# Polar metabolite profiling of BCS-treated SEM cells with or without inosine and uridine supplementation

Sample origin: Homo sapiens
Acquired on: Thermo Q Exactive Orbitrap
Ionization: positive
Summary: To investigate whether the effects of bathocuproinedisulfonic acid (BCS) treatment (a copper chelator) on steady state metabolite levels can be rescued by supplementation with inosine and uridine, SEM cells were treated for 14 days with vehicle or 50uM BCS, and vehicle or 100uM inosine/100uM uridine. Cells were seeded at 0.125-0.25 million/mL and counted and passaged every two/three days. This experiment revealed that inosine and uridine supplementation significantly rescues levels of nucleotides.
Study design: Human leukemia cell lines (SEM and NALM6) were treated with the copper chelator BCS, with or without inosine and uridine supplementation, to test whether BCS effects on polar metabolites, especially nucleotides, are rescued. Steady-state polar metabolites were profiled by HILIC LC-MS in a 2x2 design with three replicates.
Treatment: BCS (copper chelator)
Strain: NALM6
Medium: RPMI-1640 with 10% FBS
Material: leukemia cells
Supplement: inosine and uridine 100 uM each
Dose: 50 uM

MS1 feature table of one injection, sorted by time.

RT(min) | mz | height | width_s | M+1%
6.00 | 838.910 | 2.2e5 | 26 | -
6.00 | 779.518 | 1.8e5 | 15 | -
6.00 | 261.131 | 1.3e5 | 47 | -
6.00 | 469.400 | 1.2e5 | 16 | -
6.00 | 159.149 | 9.1e4 | 9 | -
6.02 | 544.015 | 1.0e6 | 15 | 26
6.02 | 229.155 | 5.6e5 | 22 | -
6.02 | 501.390 | 3.5e5 | 20 | -
6.02 | 506.348 | 2.0e5 | 14 | -
6.02 | 451.936 | 1.7e5 | 35 | -
6.02 | 281.140 | 1.2e5 | 9 | -
6.02 | 71.939 | 1.1e5 | 12 | -
6.02 | 424.363 | 1.0e5 | 17 | -
6.02 | 381.171 | 9.7e4 | 14 | -
6.02 | 556.441 | 7.6e4 | 6 | -
6.02 | 231.134 | 7.4e4 | 6 | -
6.02 | 115.476 | 6.9e4 | 12 | -
6.04 | 420.321 | 8.7e5 | 8 | -
6.04 | 230.186 | 1.9e5 | 7 | -
6.04 | 420.970 | 1.3e5 | 9 | -
6.04 | 196.134 | 8.2e4 | 5 | -
6.06 | 837.916 | 3.1e5 | 28 | -
6.06 | 466.907 | 2.1e5 | 25 | -
6.06 | 146.165 | 1.7e5 | 30 | -
6.06 | 452.929 | 1.3e5 | 33 | -
6.06 | 166.052 | 8.3e4 | 8 | -
6.08 | 450.933 | 7.8e5 | 35 | -
6.08 | 501.002 | 1.8e5 | 13 | -
6.08 | 118.123 | 1.4e5 | 5 | -
6.08 | 196.097 | 1.3e5 | 9 | -
6.08 | 114.128 | 1.2e5 | 16 | -
6.09 | 459.974 | 3.2e5 | 28 | 34
6.09 | 143.154 | 2.1e5 | 15 | -
6.09 | 90.547 | 2.0e5 | 38 | -
6.09 | 206.077 | 1.5e5 | 22 | -
6.09 | 413.977 | 1.4e5 | 10 | -
6.09 | 167.049 | 1.3e5 | 13 | -
6.09 | 188.176 | 1.1e5 | 7 | -
6.09 | 198.149 | 1.1e5 | 7 | -
6.09 | 133.079 | 1.0e5 | 39 | -
6.11 | 88.112 | 9.9e5 | 13 | -
6.11 | 165.051 | 7.8e5 | 22 | -
6.11 | 101.107 | 1.8e5 | 10 | -
6.11 | 124.024 | 1.4e5 | 24 | -
6.11 | 570.457 | 1.4e5 | 13 | -
6.13 | 116.079 | 3.8e5 | 6 | -
6.13 | 830.905 | 1.7e5 | 28 | -
6.13 | 181.028 | 1.5e5 | 28 | -
6.15 | 90.091 | 5.6e5 | 14 | -
6.15 | 120.064 | 2.4e5 | 5 | -
6.15 | 113.107 | 1.3e5 | 13 | -
6.17 | 176.128 | 1.1e6 | 16 | 8
6.17 | 786.163 | 3.5e5 | 16 | -
6.17 | 273.071 | 3.0e5 | 17 | -
6.17 | 367.004 | 3.0e5 | 12 | -
6.17 | 436.931 | 2.6e5 | 48 | -
6.17 | 189.123 | 2.4e5 | 36 | -
6.17 | 184.060 | 1.9e5 | 39 | -
6.17 | 260.112 | 1.7e5 | 13 | -
6.17 | 752.556 | 1.2e5 | 7 | -
6.17 | 195.076 | 9.2e4 | 9 | -
6.19 | 304.150 | 2.7e5 | 17 | -
6.19 | 258.108 | 2.6e5 | 16 | -
6.19 | 146.027 | 2.3e5 | 15 | -
6.19 | 342.103 | 1.8e5 | 45 | -
6.19 | 350.977 | 1.3e5 | 8 | -
6.19 | 128.107 | 9.0e4 | 6 | -
6.21 | 433.108 | 2.2e5 | 16 | -
6.21 | 129.139 | 2.0e5 | 14 | -
6.21 | 168.066 | 9.7e4 | 15 | -
6.23 | 182.048 | 4.9e5 | 17 | -
6.23 | 205.082 | 3.1e5 | 17 | -
6.23 | 244.094 | 2.7e5 | 16 | -
6.23 | 158.045 | 1.7e5 | 15 | -
6.23 | 358.367 | 1.6e5 | 51 | -
6.25 | 303.082 | 8.0e5 | 16 | 15
6.25 | 176.038 | 4.7e5 | 16 | -
6.25 | 158.027 | 2.8e5 | 15 | -
6.25 | 178.134 | 2.7e5 | 16 | -
6.25 | 575.129 | 1.9e5 | 12 | -
6.25 | 273.108 | 1.1e5 | 12 | -
6.27 | 187.108 | 7.4e5 | 16 | -
6.27 | 578.053 | 2.3e5 | 16 | -
6.27 | 324.092 | 1.5e5 | 15 | -
6.27 | 227.066 | 1.5e5 | 14 | -
6.27 | 323.080 | 1.5e5 | 20 | -
6.27 | 116.086 | 1.5e5 | 38 | -
6.27 | 164.092 | 1.4e5 | 14 | -
6.27 | 391.026 | 1.3e5 | 12 | -
6.27 | 126.055 | 1.3e5 | 7 | -
6.29 | 167.081 | 4.1e5 | 16 | -
6.29 | 320.078 | 2.5e5 | 18 | -
6.29 | 485.071 | 2.3e5 | 13 | -
6.29 | 117.077 | 1.7e5 | 15 | -
6.29 | 423.092 | 1.7e5 | 13 | -
6.29 | 304.066 | 1.5e5 | 22 | -
6.31 | 424.089 | 5.0e5 | 17 | -
6.31 | 301.053 | 3.7e5 | 23 | -
6.31 | 243.050 | 3.6e5 | 27 | -
6.31 | 188.092 | 2.3e5 | 35 | -
